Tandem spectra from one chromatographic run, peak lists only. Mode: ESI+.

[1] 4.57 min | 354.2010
mz=86.096 int=8
mz=92.049 int=4
mz=94.065 int=4
mz=112.892 int=12
mz=127.057 int=4
mz=137.066 int=100
mz=138.055 int=8
mz=139.054 int=8
mz=139.066 int=4
mz=169.060 int=8
mz=169.072 int=8
mz=187.086 int=4
mz=218.128 int=4
mz=218.147 int=4
mz=262.031 int=4
mz=280.039 int=4
mz=280.065 int=8

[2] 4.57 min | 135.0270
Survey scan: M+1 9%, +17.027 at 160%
mz=46.974 int=33
mz=58.066 int=67
mz=60.987 int=33
mz=63.010 int=67
mz=73.991 int=33
mz=73.998 int=100
mz=89.023 int=33

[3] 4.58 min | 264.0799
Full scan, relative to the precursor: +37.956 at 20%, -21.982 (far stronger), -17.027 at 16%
mz=45.045 int=100
mz=67.978 int=9
mz=90.048 int=9
mz=124.080 int=9
mz=134.020 int=18
mz=137.068 int=35
mz=184.103 int=9
mz=190.005 int=9
mz=200.120 int=9
mz=216.060 int=35
mz=216.068 int=9
mz=220.114 int=9

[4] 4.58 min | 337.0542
mz=61.009 int=15
mz=81.991 int=29
mz=114.890 int=15
mz=115.978 int=15
mz=142.003 int=73
mz=144.017 int=98
mz=161.982 int=15
mz=182.086 int=15
mz=188.000 int=100

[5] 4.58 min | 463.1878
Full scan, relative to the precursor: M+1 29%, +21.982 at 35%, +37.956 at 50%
mz=112.031 int=4
mz=153.054 int=4
mz=224.070 int=4
mz=242.101 int=100
mz=243.095 int=4
mz=244.068 int=11
mz=244.088 int=7
mz=259.058 int=4
mz=280.053 int=7
mz=295.984 int=4
mz=341.002 int=4
mz=342.014 int=7
mz=343.120 int=4
mz=343.135 int=7

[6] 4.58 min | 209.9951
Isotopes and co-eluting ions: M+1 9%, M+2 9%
mz=40.959 int=100

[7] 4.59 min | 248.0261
mz=81.992 int=67
mz=86.952 int=33
mz=93.991 int=33
mz=94.927 int=33
mz=98.958 int=67
mz=98.969 int=33
mz=115.983 int=33
mz=118.090 int=33
mz=126.985 int=33
mz=139.985 int=33
mz=141.993 int=100
mz=144.011 int=33
mz=188.096 int=33
mz=202.082 int=33

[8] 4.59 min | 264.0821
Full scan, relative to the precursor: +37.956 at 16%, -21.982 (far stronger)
mz=45.046 int=100
mz=87.099 int=8
mz=90.052 int=15
mz=103.068 int=8
mz=134.022 int=23
mz=151.056 int=8
mz=190.001 int=8
mz=202.104 int=15
mz=216.058 int=23

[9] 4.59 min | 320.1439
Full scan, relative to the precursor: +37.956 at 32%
mz=70.064 int=20
mz=98.916 int=60
mz=116.066 int=20
mz=126.065 int=20
mz=138.063 int=40
mz=138.072 int=20
mz=139.995 int=20
mz=141.999 int=20
mz=156.074 int=100
mz=158.997 int=20
mz=188.006 int=40
mz=203.056 int=20

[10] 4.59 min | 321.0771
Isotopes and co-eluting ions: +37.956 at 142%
mz=104.050 int=100
mz=112.895 int=100
mz=128.032 int=100
mz=172.029 int=100
mz=273.066 int=100

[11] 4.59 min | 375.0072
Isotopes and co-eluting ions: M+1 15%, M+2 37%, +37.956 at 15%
mz=222.007 int=100
mz=244.079 int=100
mz=258.079 int=100

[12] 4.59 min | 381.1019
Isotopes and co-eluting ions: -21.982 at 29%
mz=162.079 int=50
mz=194.016 int=25
mz=209.975 int=25
mz=210.005 int=100
mz=263.074 int=50
mz=263.088 int=25
mz=280.044 int=25
mz=308.077 int=75
mz=308.085 int=25
mz=321.089 int=25

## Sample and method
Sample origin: Homo sapiens
Mass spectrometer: ABI Sciex 6600 TripleTOF
Genotype: circLARP2 knockout
Material: Cultured cells
Strain: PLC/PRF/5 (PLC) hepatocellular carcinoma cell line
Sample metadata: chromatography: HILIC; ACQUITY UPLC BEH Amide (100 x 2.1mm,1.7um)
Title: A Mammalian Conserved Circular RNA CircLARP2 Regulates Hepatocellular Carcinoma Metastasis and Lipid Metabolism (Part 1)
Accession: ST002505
